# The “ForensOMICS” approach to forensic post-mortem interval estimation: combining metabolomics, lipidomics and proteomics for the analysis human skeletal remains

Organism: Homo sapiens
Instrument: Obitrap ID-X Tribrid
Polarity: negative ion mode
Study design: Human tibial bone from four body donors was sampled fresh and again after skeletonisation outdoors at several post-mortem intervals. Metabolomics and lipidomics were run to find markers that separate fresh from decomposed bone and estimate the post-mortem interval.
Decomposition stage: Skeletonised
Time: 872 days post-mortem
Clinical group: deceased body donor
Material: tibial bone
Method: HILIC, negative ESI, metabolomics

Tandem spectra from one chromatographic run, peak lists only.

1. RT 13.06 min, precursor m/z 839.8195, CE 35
**+++, above 25% of base peak** 839.819
**++, 5-25%** 255.231, 269.247, 283.263
**+, below 5%** 213.262, 241.215, 364.960, 518.326, 558.881, 576.861

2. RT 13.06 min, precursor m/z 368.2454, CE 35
**+++, above 25% of base peak** 160.965, 224.076, 296.097, 324.091

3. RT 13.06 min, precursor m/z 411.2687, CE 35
**+++, above 25% of base peak** 78.918, 112.912, 314.259, 405.024

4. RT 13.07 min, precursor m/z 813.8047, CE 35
**+++, above 25% of base peak** 283.263, 813.804
**++, 5-25%** 163.069, 185.096, 205.830, 255.232, 269.247, 354.869, 407.843, 484.226

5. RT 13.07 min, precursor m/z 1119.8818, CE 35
**+++, above 25% of base peak** 941.781
**++, 5-25%** 392.035, 640.734, 696.798, 840.737, 983.681, 1055.871
**+, below 5%** 157.873, 158.082, 249.180

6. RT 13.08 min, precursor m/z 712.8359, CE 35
**+++, above 25% of base peak** 174.957, 304.915
**++, 5-25%** 89.091, 105.981, 116.000, 139.007, 280.291, 281.343, 372.901, 461.926

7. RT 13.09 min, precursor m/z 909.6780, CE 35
**+++, above 25% of base peak** 99.071, 135.987, 142.183, 163.031, 177.988, 365.969, 412.751, 454.047, 619.881

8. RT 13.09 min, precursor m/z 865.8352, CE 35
**+++, above 25% of base peak** 819.582, 865.834
**++, 5-25%** 157.986, 255.231, 267.230, 269.247, 281.247, 283.263, 370.693, 632.298

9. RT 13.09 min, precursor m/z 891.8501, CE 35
**+++, above 25% of base peak** 713.573, 891.850
**++, 5-25%** 124.925, 223.040, 267.232, 368.789, 634.609, 654.190

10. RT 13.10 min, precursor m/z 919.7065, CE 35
**+++, above 25% of base peak** 742.607, 874.703
**++, 5-25%** 741.604

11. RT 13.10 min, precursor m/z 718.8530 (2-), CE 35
**+++, above 25% of base peak** 147.294, 147.313, 147.323, 147.331, 173.401, 173.410, 174.955, 242.942, 378.917, 672.365

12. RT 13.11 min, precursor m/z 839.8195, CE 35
**+++, above 25% of base peak** 839.819
**++, 5-25%** 230.891, 255.232, 269.247, 276.263, 281.246, 283.262, 354.158, 570.125, 624.776

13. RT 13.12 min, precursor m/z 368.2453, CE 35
**+++, above 25% of base peak** 72.037, 157.193, 178.989, 199.045, 224.076, 260.322, 268.066, 275.696, 296.097, 324.091

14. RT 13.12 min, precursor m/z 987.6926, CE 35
**+++, above 25% of base peak** 941.780
**+, below 5%** 485.396

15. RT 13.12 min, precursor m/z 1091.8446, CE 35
**+++, above 25% of base peak** 105.993, 113.144, 224.798, 278.717, 289.162, 453.477, 1058.337, 1064.338, 1066.688

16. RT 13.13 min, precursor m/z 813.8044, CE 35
**+++, above 25% of base peak** 813.804
**++, 5-25%** 168.025, 241.216, 255.231, 259.105, 269.247, 283.263, 294.804, 569.513, 774.411

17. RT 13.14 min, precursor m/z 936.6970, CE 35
**+++, above 25% of base peak** 104.868, 113.855, 177.880, 207.801, 709.428, 721.523, 814.164

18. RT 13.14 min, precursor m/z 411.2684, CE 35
**+++, above 25% of base peak** 173.409
**++, 5-25%** 66.342, 78.918, 93.651, 115.554, 125.530, 155.488, 163.427, 186.280, 270.249

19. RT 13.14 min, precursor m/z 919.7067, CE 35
**+++, above 25% of base peak** 742.608, 874.704
**++, 5-25%** 741.605

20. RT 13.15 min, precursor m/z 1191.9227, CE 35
**+++, above 25% of base peak** 1013.821, 1055.865
**++, 5-25%** 186.152, 263.858, 280.345, 422.988, 441.695, 442.017, 492.054, 1064.594

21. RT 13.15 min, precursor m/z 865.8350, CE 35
**+++, above 25% of base peak** 819.582, 865.833
**++, 5-25%** 148.812, 184.926, 255.231, 515.698, 517.876, 535.814, 687.484, 782.287

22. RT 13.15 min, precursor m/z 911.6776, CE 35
**+++, above 25% of base peak** 140.825, 180.990, 290.739, 339.843, 600.146, 634.216, 662.850, 710.576, 817.416, 838.240

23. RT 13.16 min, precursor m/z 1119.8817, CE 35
**+++, above 25% of base peak** 942.784
**++, 5-25%** 124.891, 176.961, 185.813, 195.189, 327.921, 428.848, 836.944, 941.782, 1004.008

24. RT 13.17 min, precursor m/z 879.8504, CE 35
**+++, above 25% of base peak** 255.231, 700.560, 701.559, 743.608, 833.656, 879.850
**++, 5-25%** 283.262, 699.557, 741.604, 742.608

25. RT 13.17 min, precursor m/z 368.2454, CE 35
**+++, above 25% of base peak** 199.044, 224.076, 296.097, 324.092
**++, 5-25%** 61.987, 105.091, 124.028, 214.044, 251.282, 277.024

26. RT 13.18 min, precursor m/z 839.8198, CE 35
**+++, above 25% of base peak** 839.820
**++, 5-25%** 189.078, 234.150, 248.061, 255.232, 281.907, 295.264, 498.853, 648.360, 800.383

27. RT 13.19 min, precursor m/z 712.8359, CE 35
**+++, above 25% of base peak** 174.956, 304.915
**++, 5-25%** 241.168, 315.279, 360.173, 372.901, 440.890, 545.211

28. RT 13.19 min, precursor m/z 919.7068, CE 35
**+++, above 25% of base peak** 742.608, 874.704
**++, 5-25%** 741.605
**+, below 5%** 610.512

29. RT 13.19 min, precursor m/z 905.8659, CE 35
**+++, above 25% of base peak** 255.231, 905.866
**++, 5-25%** 281.247, 283.263, 727.588, 769.635, 859.679
**+, below 5%** 361.207, 425.138, 486.530

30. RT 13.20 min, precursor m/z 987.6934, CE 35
**+++, above 25% of base peak** 941.781
**+, below 5%** 112.985, 819.579

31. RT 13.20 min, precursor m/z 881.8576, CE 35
**+++, above 25% of base peak** 255.231, 881.857
**++, 5-25%** 256.235, 283.263, 284.267, 703.558, 835.660, 835.747
**+, below 5%** 424.729, 745.609

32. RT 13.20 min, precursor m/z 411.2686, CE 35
**+++, above 25% of base peak** 78.918, 147.309, 147.319, 147.328, 173.408
**++, 5-25%** 64.824, 147.290, 147.300, 147.337, 149.998

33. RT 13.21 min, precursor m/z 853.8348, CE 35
**+++, above 25% of base peak** 255.231, 853.835
**++, 5-25%** 283.263
**+, below 5%** 94.873, 138.886, 170.058, 172.031, 237.221, 408.751, 464.554

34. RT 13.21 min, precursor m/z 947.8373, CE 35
**+++, above 25% of base peak** 255.231, 283.263, 769.635, 879.849, 947.835
**++, 5-25%** 355.337, 733.887, 810.290, 837.508, 931.750

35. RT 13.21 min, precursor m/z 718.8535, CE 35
**+++, above 25% of base peak** 174.956, 242.943, 378.918
**++, 5-25%** 138.845, 151.907, 176.785, 176.802, 392.467, 506.286

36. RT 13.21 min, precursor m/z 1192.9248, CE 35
**+++, above 25% of base peak** 1014.823, 1056.868
**++, 5-25%** 169.883, 352.813, 563.419, 575.923, 648.646, 665.214, 735.143, 762.335

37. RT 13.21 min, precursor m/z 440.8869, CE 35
**+++, above 25% of base peak** 146.960, 174.955, 304.913
**++, 5-25%** 81.033, 81.884, 117.909, 119.871, 168.059, 342.777, 363.728

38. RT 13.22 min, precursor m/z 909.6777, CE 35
**+++, above 25% of base peak** 166.847, 251.796, 272.876, 328.797, 332.815, 353.389, 486.191, 527.915, 623.419, 798.117

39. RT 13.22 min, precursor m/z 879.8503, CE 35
**+++, above 25% of base peak** 255.232, 879.850
**++, 5-25%** 283.263, 701.561, 743.608, 833.657
**+, below 5%** 237.221, 699.558, 700.559, 742.608

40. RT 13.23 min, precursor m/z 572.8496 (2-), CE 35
**+++, above 25% of base peak** 164.926, 173.400, 173.410, 174.955, 232.914, 242.942, 300.900, 368.887
**++, 5-25%** 289.290, 526.336

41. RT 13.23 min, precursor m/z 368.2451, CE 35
**+++, above 25% of base peak** 70.005, 74.024, 162.042, 199.044, 203.924, 224.076, 231.932, 296.097, 324.091, 351.314

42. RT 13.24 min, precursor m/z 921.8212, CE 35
**+++, above 25% of base peak** 742.607, 743.607, 875.703
**++, 5-25%** 255.231, 283.263, 741.604, 853.835, 921.822

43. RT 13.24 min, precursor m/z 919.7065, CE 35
**+++, above 25% of base peak** 742.607, 874.703
**++, 5-25%** 741.605

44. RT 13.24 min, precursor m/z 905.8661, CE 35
**+++, above 25% of base peak** 281.247, 905.866
**++, 5-25%** 255.231, 283.263
**+, below 5%** 186.933, 335.399, 438.221, 727.589, 769.640, 859.682

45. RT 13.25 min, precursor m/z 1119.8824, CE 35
**+++, above 25% of base peak** 941.780
**++, 5-25%** 252.995, 473.768, 482.940, 515.032, 580.770, 630.918, 965.441, 983.794, 1055.864

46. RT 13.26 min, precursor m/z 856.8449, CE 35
**+++, above 25% of base peak** 856.845
**++, 5-25%** 189.961, 256.235, 274.247, 290.223, 373.680, 448.923, 449.383, 692.236

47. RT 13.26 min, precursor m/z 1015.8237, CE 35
**+++, above 25% of base peak** 194.996, 234.996, 255.232, 283.262, 505.937, 635.797, 713.662, 879.851, 947.837, 969.808

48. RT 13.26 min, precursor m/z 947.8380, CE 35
**+++, above 25% of base peak** 255.232, 283.263, 879.851, 947.838
**++, 5-25%** 212.112, 281.247, 682.263, 734.099, 769.636, 901.728

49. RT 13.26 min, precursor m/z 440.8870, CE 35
**+++, above 25% of base peak** 146.960, 174.955, 304.913
**++, 5-25%** 150.024, 222.273, 410.723, 419.036

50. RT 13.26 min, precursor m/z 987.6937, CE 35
**+++, above 25% of base peak** 941.780
**+, below 5%** 112.985, 687.487

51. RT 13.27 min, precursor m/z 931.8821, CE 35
**+++, above 25% of base peak** 281.247, 931.882
**++, 5-25%** 112.949, 157.924, 213.974, 266.978, 337.201, 423.112, 799.109

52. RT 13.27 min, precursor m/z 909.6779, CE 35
**+++, above 25% of base peak** 173.409
**++, 5-25%** 111.330, 113.267, 121.513, 133.720, 166.548, 169.107, 184.642, 218.528, 587.203

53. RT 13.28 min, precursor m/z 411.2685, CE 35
**+++, above 25% of base peak** 66.934, 78.918, 103.950, 158.182, 187.197, 193.782, 261.982, 312.687, 335.126, 369.173

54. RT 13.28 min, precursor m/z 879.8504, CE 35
**+++, above 25% of base peak** 255.231, 879.850
**++, 5-25%** 281.247, 283.263, 701.560, 743.606, 833.656
**+, below 5%** 237.221, 700.559, 742.607

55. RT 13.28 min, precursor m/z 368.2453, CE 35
**+++, above 25% of base peak** 177.793, 187.792, 224.076, 232.286, 275.994, 296.097, 324.092
**++, 5-25%** 179.018, 240.850, 268.066

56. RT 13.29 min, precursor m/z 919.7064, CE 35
**+++, above 25% of base peak** 742.607, 874.702
**++, 5-25%** 741.604

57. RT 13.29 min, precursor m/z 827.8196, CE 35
**+++, above 25% of base peak** 255.232, 256.234, 283.262, 284.265, 752.561
**++, 5-25%** 119.082, 140.894, 218.157, 483.322, 483.673

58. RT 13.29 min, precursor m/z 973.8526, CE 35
**+++, above 25% of base peak** 281.247, 905.866, 973.854
**++, 5-25%** 209.043, 244.876, 281.924, 314.927, 527.030, 699.721, 804.205

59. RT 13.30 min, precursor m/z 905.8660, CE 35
**+++, above 25% of base peak** 281.247, 905.865
**++, 5-25%** 255.232, 283.263
**+, below 5%** 253.216, 727.589, 769.632, 859.682

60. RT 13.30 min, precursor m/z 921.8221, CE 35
**+++, above 25% of base peak** 742.607, 743.607, 875.702
**++, 5-25%** 255.231, 283.262, 741.604, 853.834, 921.822

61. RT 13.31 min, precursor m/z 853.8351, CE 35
**+++, above 25% of base peak** 255.231, 853.834
**++, 5-25%** 283.263
**+, below 5%** 94.873, 237.221

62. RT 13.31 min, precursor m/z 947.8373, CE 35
**+++, above 25% of base peak** 255.232, 281.247, 879.851, 947.837
**++, 5-25%** 283.262, 389.803, 769.633, 771.813, 901.724, 905.662

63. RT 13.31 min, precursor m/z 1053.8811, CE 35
**+++, above 25% of base peak** 530.302, 1053.882
**++, 5-25%** 175.847, 194.155, 223.213, 515.278, 663.846, 843.325, 921.994, 988.049

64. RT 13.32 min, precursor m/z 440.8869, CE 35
**+++, above 25% of base peak** 146.960, 174.955, 304.913
**++, 5-25%** 146.115, 160.885, 209.152, 312.292, 356.673, 356.880
**+, below 5%** 130.965

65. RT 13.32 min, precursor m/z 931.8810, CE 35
**+++, above 25% of base peak** 281.247, 931.882
**++, 5-25%** 198.134, 220.190, 260.843, 278.136, 449.512, 466.431, 473.399, 744.157

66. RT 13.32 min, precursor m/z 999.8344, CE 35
**+++, above 25% of base peak** 729.544, 999.833
**++, 5-25%** 176.844, 207.249, 339.321, 504.530, 576.572, 821.583
**+, below 5%** 146.906

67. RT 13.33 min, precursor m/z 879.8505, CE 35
**+++, above 25% of base peak** 255.231, 281.247, 879.850
**++, 5-25%** 283.263, 701.560, 743.608, 833.656
**+, below 5%** 253.216, 700.559, 742.609

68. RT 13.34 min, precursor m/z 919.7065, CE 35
**+++, above 25% of base peak** 742.607, 874.703
**++, 5-25%** 741.604

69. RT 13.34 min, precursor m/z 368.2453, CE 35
**+++, above 25% of base peak** 296.098, 324.092, 362.026
**++, 5-25%** 87.964, 161.025, 185.084

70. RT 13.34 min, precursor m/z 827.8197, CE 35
**+++, above 25% of base peak** 255.231, 283.262, 827.819
**+, below 5%** 91.979, 91.982, 227.218, 228.157, 260.899, 267.879, 298.928

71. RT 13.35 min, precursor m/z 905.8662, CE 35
**+++, above 25% of base peak** 281.247, 905.866
**++, 5-25%** 253.216, 283.262
**+, below 5%** 197.941, 255.231, 300.096, 727.590, 769.635, 859.677

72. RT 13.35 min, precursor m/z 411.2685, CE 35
**+++, above 25% of base peak** 78.918, 118.850, 138.927, 148.150, 186.178, 324.712

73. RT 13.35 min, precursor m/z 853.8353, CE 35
**+++, above 25% of base peak** 255.231, 283.263, 853.834
**++, 5-25%** 281.247
**+, below 5%** 94.870, 94.873, 237.221, 501.745

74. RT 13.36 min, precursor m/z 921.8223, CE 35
**+++, above 25% of base peak** 742.606, 743.606, 875.701
**++, 5-25%** 255.232, 741.603, 853.834, 921.823

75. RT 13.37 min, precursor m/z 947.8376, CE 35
**+++, above 25% of base peak** 281.247, 283.262, 769.630, 879.851, 902.633, 947.837
**++, 5-25%** 255.231, 309.365, 385.663, 854.255

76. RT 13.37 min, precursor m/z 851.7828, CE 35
**+++, above 25% of base peak** 419.424, 481.424, 851.781
**++, 5-25%** 178.824, 379.988, 463.414, 477.473, 575.768, 602.284, 673.360

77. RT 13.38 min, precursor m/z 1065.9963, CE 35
**+++, above 25% of base peak** 118.103, 145.088, 153.187, 266.705

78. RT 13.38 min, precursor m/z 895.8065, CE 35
**+++, above 25% of base peak** 194.927, 249.306, 255.232, 283.262, 359.925, 562.651, 700.626, 827.822, 849.575, 895.802

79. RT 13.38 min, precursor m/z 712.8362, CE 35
**+++, above 25% of base peak** 174.957, 304.915, 372.901, 440.891
**++, 5-25%** 177.054, 223.051, 395.734, 466.719

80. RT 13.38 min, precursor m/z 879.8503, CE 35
**+++, above 25% of base peak** 281.247, 701.560, 833.657, 879.850
**++, 5-25%** 253.216, 255.231, 283.263, 700.560, 742.608, 743.608

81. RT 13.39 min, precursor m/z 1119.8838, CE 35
**+++, above 25% of base peak** 942.784
**++, 5-25%** 334.198, 365.438, 499.877, 544.001, 585.477, 780.240, 941.780, 1017.269, 1056.864

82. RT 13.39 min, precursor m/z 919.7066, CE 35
**+++, above 25% of base peak** 741.604, 742.607, 874.703
**+, below 5%** 610.511

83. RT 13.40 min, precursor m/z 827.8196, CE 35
**+++, above 25% of base peak** 255.231, 256.235, 283.262, 284.266
**++, 5-25%** 92.094, 148.848, 172.189, 475.560, 545.006, 684.607

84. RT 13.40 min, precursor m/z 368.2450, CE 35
**+++, above 25% of base peak** 102.090, 128.828, 140.186, 172.903, 219.887, 224.076, 251.846, 291.717, 308.026, 324.091

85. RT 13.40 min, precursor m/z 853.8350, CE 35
**+++, above 25% of base peak** 255.232, 853.835
**++, 5-25%** 281.247, 283.263
**+, below 5%** 259.041, 343.283, 433.109, 440.703, 444.986, 498.690

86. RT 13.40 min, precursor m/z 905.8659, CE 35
**+++, above 25% of base peak** 281.247, 282.250
**++, 5-25%** 93.015, 103.920, 129.989, 215.145

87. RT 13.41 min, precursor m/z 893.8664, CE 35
**+++, above 25% of base peak** 893.866
**++, 5-25%** 255.232, 269.247, 283.263, 549.954, 598.659
**+, below 5%** 161.080

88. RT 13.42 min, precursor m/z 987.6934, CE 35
**+++, above 25% of base peak** 941.780

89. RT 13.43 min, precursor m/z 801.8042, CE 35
**+++, above 25% of base peak** 255.231, 801.805
**++, 5-25%** 148.812, 174.876, 199.119, 283.262, 430.757, 513.375, 575.982, 699.161

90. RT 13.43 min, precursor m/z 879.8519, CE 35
**+++, above 25% of base peak** 281.247, 701.559, 743.607, 833.657, 879.851
**++, 5-25%** 253.216, 255.231, 283.263, 700.560, 742.610

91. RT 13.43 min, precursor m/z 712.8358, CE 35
**+++, above 25% of base peak** 174.956, 304.915, 372.900
**++, 5-25%** 90.928, 94.997, 146.947, 199.826, 217.056, 328.147, 440.889

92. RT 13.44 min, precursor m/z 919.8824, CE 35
**+++, above 25% of base peak** 741.605, 873.701
**+, below 5%** 609.508, 919.879

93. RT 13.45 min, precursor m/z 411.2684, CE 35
**+++, above 25% of base peak** 78.918, 96.088, 113.860, 120.959, 146.975

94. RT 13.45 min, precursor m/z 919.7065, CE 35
**+++, above 25% of base peak** 742.607, 874.703
**++, 5-25%** 741.604

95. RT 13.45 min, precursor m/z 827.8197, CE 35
**+++, above 25% of base peak** 255.232, 827.820
**++, 5-25%** 190.832, 206.070, 281.247, 283.263, 332.281, 356.018, 359.707
**+, below 5%** 181.872

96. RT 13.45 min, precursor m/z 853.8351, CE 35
**+++, above 25% of base peak** 853.834
**++, 5-25%** 236.879, 255.231, 265.246, 281.248, 347.091, 369.423, 730.303
**+, below 5%** 159.045, 193.188

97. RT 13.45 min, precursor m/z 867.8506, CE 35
**+++, above 25% of base peak** 269.247, 867.850
**++, 5-25%** 255.232, 283.263
**+, below 5%** 99.060, 102.967, 235.219

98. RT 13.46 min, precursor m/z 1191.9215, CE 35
**+++, above 25% of base peak** 246.146, 366.740, 721.144, 733.437, 992.550, 1013.821, 1023.594, 1055.867
**++, 5-25%** 134.039, 970.543

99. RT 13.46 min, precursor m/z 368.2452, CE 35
**+++, above 25% of base peak** 111.060, 156.998, 181.108, 199.045, 224.076, 246.077, 296.098, 312.781, 324.091, 335.269

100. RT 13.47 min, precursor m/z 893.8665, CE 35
**+++, above 25% of base peak** 269.247, 893.865
**++, 5-25%** 255.231, 283.262
**+, below 5%** 295.263, 302.740, 328.676, 343.816, 501.445, 576.080

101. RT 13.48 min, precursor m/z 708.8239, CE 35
**+++, above 25% of base peak** 164.927, 174.956, 182.121, 203.785, 232.915, 300.902, 368.891, 477.780, 615.643

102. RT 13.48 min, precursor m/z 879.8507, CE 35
**+++, above 25% of base peak** 701.560, 743.608, 833.657, 879.850
**++, 5-25%** 281.247, 699.559, 700.559, 739.154, 741.606, 742.607

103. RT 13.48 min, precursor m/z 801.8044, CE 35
**+++, above 25% of base peak** 255.231, 801.804
**++, 5-25%** 268.038, 281.333, 283.263, 296.828, 426.521, 456.295, 471.331, 538.815

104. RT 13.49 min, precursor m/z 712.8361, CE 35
**+++, above 25% of base peak** 174.956, 304.915, 440.889
**++, 5-25%** 103.915, 156.034, 372.900, 449.038, 556.919, 669.538

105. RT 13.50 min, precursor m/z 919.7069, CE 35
**+++, above 25% of base peak** 742.607, 874.703
**++, 5-25%** 741.604
**+, below 5%** 610.510

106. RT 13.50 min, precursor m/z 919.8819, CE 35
**+++, above 25% of base peak** 741.605, 873.701
**++, 5-25%** 919.881
**+, below 5%** 609.508

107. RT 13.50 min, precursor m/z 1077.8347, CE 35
**+++, above 25% of base peak** 941.780
**++, 5-25%** 171.156, 287.191, 296.065, 340.725, 462.175, 560.162, 587.255, 641.935, 1013.823

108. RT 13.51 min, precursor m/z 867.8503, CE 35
**+++, above 25% of base peak** 269.247, 867.850
**++, 5-25%** 255.231, 283.262, 821.581
**+, below 5%** 172.936, 201.257, 223.000, 251.236, 464.967

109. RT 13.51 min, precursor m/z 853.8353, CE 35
**+++, above 25% of base peak** 255.232, 281.247, 853.834
**++, 5-25%** 122.851, 274.877, 278.145, 387.089, 441.929, 617.862, 647.945

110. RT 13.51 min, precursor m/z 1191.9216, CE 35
**+++, above 25% of base peak** 1014.823, 1056.870
**++, 5-25%** 114.154, 114.970, 115.121, 150.111, 276.019, 512.703, 621.728, 998.794

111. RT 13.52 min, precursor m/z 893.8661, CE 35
**+++, above 25% of base peak** 269.247, 893.866
**++, 5-25%** 255.232, 283.263, 295.263
**+, below 5%** 112.038, 283.971, 433.802, 633.738, 685.203

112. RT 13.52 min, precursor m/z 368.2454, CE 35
**+++, above 25% of base peak** 78.884, 171.894, 224.076, 268.066, 296.097, 324.092
**++, 5-25%** 103.011, 151.871

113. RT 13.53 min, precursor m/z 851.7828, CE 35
**+++, above 25% of base peak** 419.424, 463.414, 481.424, 851.782
**++, 5-25%** 188.900, 211.222, 231.262, 574.058, 592.035, 773.495

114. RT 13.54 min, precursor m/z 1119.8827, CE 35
**+++, above 25% of base peak** 941.781
**++, 5-25%** 523.444, 619.776, 795.168, 923.768, 1055.871
**+, below 5%** 178.080, 232.293

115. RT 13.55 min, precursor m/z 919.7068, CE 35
**+++, above 25% of base peak** 742.607, 874.703
**++, 5-25%** 741.605

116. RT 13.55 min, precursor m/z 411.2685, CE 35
**+++, above 25% of base peak** 173.405
**++, 5-25%** 65.362, 73.867, 78.918, 136.764, 228.576, 273.901, 326.447, 372.470

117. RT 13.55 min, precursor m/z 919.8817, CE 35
**+++, above 25% of base peak** 741.605, 873.700
**+, below 5%** 609.507, 919.882

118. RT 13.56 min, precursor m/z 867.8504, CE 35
**+++, above 25% of base peak** 269.247, 867.850
**++, 5-25%** 255.231, 283.262, 821.580
**+, below 5%** 421.032, 489.120, 557.625, 774.909, 792.053
